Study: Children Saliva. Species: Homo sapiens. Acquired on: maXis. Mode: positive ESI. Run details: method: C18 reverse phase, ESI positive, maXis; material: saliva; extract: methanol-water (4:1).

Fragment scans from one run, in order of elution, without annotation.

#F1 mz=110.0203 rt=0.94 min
BIG PEAKS, >30%: 78.0013 87.0113 99.0129.

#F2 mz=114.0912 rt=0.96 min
BIG PEAKS, >30%: 114.0917. SMALL PEAKS, <10%: 86.0582 96.0994.

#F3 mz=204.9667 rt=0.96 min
BIG PEAKS, >30%: 174.1120 181.9479 186.9593. MID-SIZE PEAKS, 10-30%: 114.9673 163.9478 176.0131 187.0317 187.0492 187.0768 187.9547. SMALL PEAKS, <10%: 148.9745.

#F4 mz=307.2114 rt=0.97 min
BIG PEAKS, >30%: 153.0006 171.0166 307.2113. MID-SIZE PEAKS, 10-30%: 95.0921 131.0534 131.0656 137.0062 159.9088 205.1121 214.9398 217.9558 219.0813 223.1243 233.0115 241.9461 260.9754 261.0905 265.0771 267.0231 279.0957 280.8969 289.1980 290.2065 305.2522.

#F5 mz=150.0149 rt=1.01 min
BIG PEAKS, >30%: 150.0131. MID-SIZE PEAKS, 10-30%: 92.0584 99.0035 132.0073. SMALL PEAKS, <10%: 123.9637 126.9987.

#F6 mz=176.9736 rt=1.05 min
BIG PEAKS, >30%: 158.0025. MID-SIZE PEAKS, 10-30%: 106.9932 116.9772 128.9552 158.0539. SMALL PEAKS, <10%: 102.0534 117.9378 124.9988 130.0024 132.0009 152.9991 158.0307 158.9724 159.9724 173.0359.

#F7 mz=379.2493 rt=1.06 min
BIG PEAKS, >30%: 379.2520. MID-SIZE PEAKS, 10-30%: 173.0743 193.0473 209.0438 209.0847 210.0532 225.0455 247.9208 264.9878 270.8248 277.1425 293.1535 322.0635 336.8927 361.2375. SMALL PEAKS, <10%: 230.9895 234.0798 242.9568 255.9078 260.1518 276.8609 283.1135 293.0389 294.1397 315.0572 321.0619 352.1272 354.7982 364.2531.

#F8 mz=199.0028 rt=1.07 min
BIG PEAKS, >30%: 116.9773 158.0025 158.9620 159.0056 176.0117. MID-SIZE PEAKS, 10-30%: 97.0698 156.9695 163.1129 167.0357 176.9680 182.9846 199.0025. SMALL PEAKS, <10%: 114.9713.

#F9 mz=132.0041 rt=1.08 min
BIG PEAKS, >30%: 113.9618. MID-SIZE PEAKS, 10-30%: 104.0092 114.9637.

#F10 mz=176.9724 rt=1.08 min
BIG PEAKS, >30%: 158.0020. MID-SIZE PEAKS, 10-30%: 106.9906 114.0116 116.9779 125.0040 128.9494 135.9453 150.0112 158.9623 169.9796. SMALL PEAKS, <10%: 130.0057 134.9852 136.0884 152.9943 158.0777 159.1238 173.0289 176.9714.

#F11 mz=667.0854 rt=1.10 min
BIG PEAKS, >30%: 622.0339. MID-SIZE PEAKS, 10-30%: 540.0016 623.0237. SMALL PEAKS, <10%: 164.9432 217.9881 269.9034 289.9413 337.8511 352.9440 374.9696 393.9838 414.1382 424.8307 476.0017 493.9924 515.1258 541.0157.

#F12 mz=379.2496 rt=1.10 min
BIG PEAKS, >30%: 193.0515 211.0702 284.1000 379.2469. MID-SIZE PEAKS, 10-30%: 201.8586 209.0394 210.0482 210.9890 216.0040 233.9212 269.2807 275.0215 288.9231 293.1583 293.9990 294.1376 309.8048 330.9138 363.2111 363.2507 377.2693. SMALL PEAKS, <10%: 121.9666 210.0727 210.1501 309.6671 340.8474.

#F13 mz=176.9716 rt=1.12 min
BIG PEAKS, >30%: 106.9948 158.0019. MID-SIZE PEAKS, 10-30%: 116.9772 125.0033 128.9522 132.0026 150.0103 158.9613 176.9729. SMALL PEAKS, <10%: 96.9591 113.9648 114.9709 117.9310 123.0240 135.9478 136.0840 152.9615 153.9348 158.1159 161.0986.

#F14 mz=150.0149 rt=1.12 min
BIG PEAKS, >30%: 132.0037 150.0152. MID-SIZE PEAKS, 10-30%: 105.9597 130.9631. SMALL PEAKS, <10%: 113.9652 130.9998.

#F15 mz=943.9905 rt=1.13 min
BIG PEAKS, >30%: 634.6660 702.3127 746.9047 804.0127. MID-SIZE PEAKS, 10-30%: 702.7893.

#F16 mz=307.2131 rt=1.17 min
BIG PEAKS, >30%: 307.2098. MID-SIZE PEAKS, 10-30%: 153.0012 171.0131 206.1263 218.9448 220.9294 221.0753 221.1024 223.1536 247.9850 273.2135 289.2047 290.1024 290.2021 305.1637 305.1953 305.2524. SMALL PEAKS, <10%: 262.1198 271.9091.

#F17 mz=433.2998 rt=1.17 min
BIG PEAKS, >30%: 213.0044 249.0813 433.2962. MID-SIZE PEAKS, 10-30%: 164.9344 180.0014 180.0236 180.9923 195.0068 196.9904 197.0199 199.0037 206.0114 210.9939 214.9824 230.0055 230.9836 238.9633 251.0583 267.0820 281.1032 320.9193 324.2077 348.8252 356.7722 361.9131 384.8527 392.1956. SMALL PEAKS, <10%: 263.0944 325.2221 372.7967.

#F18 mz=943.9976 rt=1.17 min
BIG PEAKS, >30%: 943.9901. MID-SIZE PEAKS, 10-30%: 400.8284 506.9005 580.9107 649.8904 746.2084 750.9193 819.7314 866.5937 924.2576. SMALL PEAKS, <10%: 585.9692 648.7567 679.6349 854.1736 909.9688 926.5675.

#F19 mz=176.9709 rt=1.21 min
BIG PEAKS, >30%: 116.9764 158.0038. MID-SIZE PEAKS, 10-30%: 106.9934 125.0022 128.9492 141.0784 158.9676 159.9962. SMALL PEAKS, <10%: 90.9488 130.0068 146.9644 164.0388 166.0468.

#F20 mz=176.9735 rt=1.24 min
BIG PEAKS, >30%: 158.0019. MID-SIZE PEAKS, 10-30%: 96.9634 106.9909 116.9768 125.0054 128.9526 147.9650 150.0101 153.9567 158.1186 159.0638 159.1037 159.9677 176.9702. SMALL PEAKS, <10%: 131.9960 149.0014 159.0014 175.0497.

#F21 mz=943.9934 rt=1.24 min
BIG PEAKS, >30%: 943.9923. MID-SIZE PEAKS, 10-30%: 394.9305 917.9884. SMALL PEAKS, <10%: 198.1077 224.1057 379.7883 404.8311 491.7154 789.8068 924.8077.

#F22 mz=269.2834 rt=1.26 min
BIG PEAKS, >30%: 83.1042 112.1052 113.1354 269.2805. MID-SIZE PEAKS, 10-30%: 83.0877 86.1053 97.0965 107.0860 111.1164 125.1335 143.9886 156.9637 186.9632 204.0068 208.0994 226.2474 228.9649 233.2247 240.9848 242.0729 252.9984 267.2668.

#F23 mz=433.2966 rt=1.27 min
BIG PEAKS, >30%: 229.0028 433.2979. MID-SIZE PEAKS, 10-30%: 179.0025 180.0032 180.9827 197.0116 208.9624 210.0735 218.8799 231.0150 283.1067 292.2395 347.8795 389.2888 431.3354. SMALL PEAKS, <10%: 158.1128 194.9989 214.9875 230.0110 335.0175 383.2278.

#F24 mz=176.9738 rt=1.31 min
BIG PEAKS, >30%: 106.9913 116.9757 158.0023. MID-SIZE PEAKS, 10-30%: 114.9719 128.9493 135.9496 149.9822 158.9628 176.9725. SMALL PEAKS, <10%: 96.9602 115.9771 125.0008 128.9748 145.9444 146.9552 148.0170 167.0235 173.0317.

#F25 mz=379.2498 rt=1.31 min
BIG PEAKS, >30%: 293.1366 379.2480. MID-SIZE PEAKS, 10-30%: 193.0508 209.0441 270.1330 361.3238 363.0916. SMALL PEAKS, <10%: 200.0562 279.8502 295.2000 326.9072 361.2445.

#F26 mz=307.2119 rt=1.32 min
BIG PEAKS, >30%: 111.1165 119.0881 156.8682 219.9877 234.9973 239.1130 289.2708 307.2138. MID-SIZE PEAKS, 10-30%: 121.0076 223.1219 242.2133 263.9933 282.0418 289.1897 290.2298 301.0755. SMALL PEAKS, <10%: 204.7632 237.0313 259.1075.

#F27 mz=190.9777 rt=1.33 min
BIG PEAKS, >30%: 121.9649 123.9681 144.9808 149.9542 150.9508 167.9623. MID-SIZE PEAKS, 10-30%: 105.9614 107.9639 115.0748 129.9742 133.9703 139.0415 146.0760 146.9665 168.9642 188.1248. SMALL PEAKS, <10%: 172.0945.

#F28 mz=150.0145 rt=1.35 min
BIG PEAKS, >30%: 132.0036 150.0145. MID-SIZE PEAKS, 10-30%: 91.0580 121.9668. SMALL PEAKS, <10%: 128.0199 131.9725 132.9817.

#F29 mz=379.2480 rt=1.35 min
BIG PEAKS, >30%: 193.0485 209.0501 379.2529. MID-SIZE PEAKS, 10-30%: 151.0960 153.0003 208.0926 215.8670 236.8342 293.1475 320.0866 320.1513 362.2821 364.3176 375.2976. SMALL PEAKS, <10%: 153.0308 292.9142.

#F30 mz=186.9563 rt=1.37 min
BIG PEAKS, >30%: 127.0937 145.1064 145.9298 145.9668 163.1139 163.9387 169.1524 181.9528. MID-SIZE PEAKS, 10-30%: 84.0470 100.9307 101.9650 114.9709 124.0836 128.9359 128.9567 130.0082 141.0340 142.9675 144.9641 145.9898 165.1260 169.1236 171.1443 182.9664 186.9593. SMALL PEAKS, <10%: 172.9091.

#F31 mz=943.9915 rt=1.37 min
BIG PEAKS, >30%: 943.9858. MID-SIZE PEAKS, 10-30%: 182.0766 468.3134 601.0676 611.2786 746.2289 768.9929 772.9301 800.3427. SMALL PEAKS, <10%: 472.3804 757.5613 871.9939.

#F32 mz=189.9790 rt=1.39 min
BIG PEAKS, >30%: 105.9654 121.9664 144.9834. MID-SIZE PEAKS, 10-30%: 95.0859 100.0407 103.9522 128.9485 129.9367 131.9604 148.0158 148.1205 151.9675 167.9727 167.9908 172.1443 185.9590 189.9762. SMALL PEAKS, <10%: 148.9375 149.9501 163.0114 165.9628 167.9542 172.0995.

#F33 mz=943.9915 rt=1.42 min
BIG PEAKS, >30%: 943.9784. MID-SIZE PEAKS, 10-30%: 198.9962 275.0935 326.9010 480.8887 572.7631 780.1202 858.5621 904.9465 910.9554. SMALL PEAKS, <10%: 426.8354.

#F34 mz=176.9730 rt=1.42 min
BIG PEAKS, >30%: 158.0021. MID-SIZE PEAKS, 10-30%: 106.9926 116.9790 128.9497 157.9794 158.9622. SMALL PEAKS, <10%: 116.9601 132.9902 141.9222 150.0113 152.9987.

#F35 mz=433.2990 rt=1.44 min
BIG PEAKS, >30%: 164.9863 179.0057 433.2986. MID-SIZE PEAKS, 10-30%: 99.1188 162.9675 180.9802 180.9951 198.0064 206.9759 210.9963 214.0148 214.9854 255.1850 261.1012 269.0867 281.1024 283.0808 313.0343 381.9981. SMALL PEAKS, <10%: 194.9934 199.1998 386.7948.

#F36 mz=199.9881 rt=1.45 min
BIG PEAKS, >30%: 114.9770 116.9750 132.9541 149.9796 158.0029 158.9597 163.1405 176.0186 176.9728. MID-SIZE PEAKS, 10-30%: 95.9731 96.9584 97.0638 124.9674 148.9899 158.9385 159.0027 177.9770 181.9879 182.9609 183.0154 196.0207. SMALL PEAKS, <10%: 106.9900 146.0354 158.9877.

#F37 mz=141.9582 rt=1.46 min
BIG PEAKS, >30%: 97.9689 102.0136 139.9807. MID-SIZE PEAKS, 10-30%: 141.9586. SMALL PEAKS, <10%: 101.0695.

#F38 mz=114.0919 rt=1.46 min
BIG PEAKS, >30%: 114.0919. SMALL PEAKS, <10%: 97.0687.

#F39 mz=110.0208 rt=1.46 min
BIG PEAKS, >30%: 96.0054 96.9655 110.0186.

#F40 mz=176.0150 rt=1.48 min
BIG PEAKS, >30%: 116.9753 158.0007 176.0132. MID-SIZE PEAKS, 10-30%: 76.0795 106.9957 125.0010 128.9533 129.0377 134.9850 135.9493 148.9759 158.9639. SMALL PEAKS, <10%: 123.1132 146.9540 151.9338.
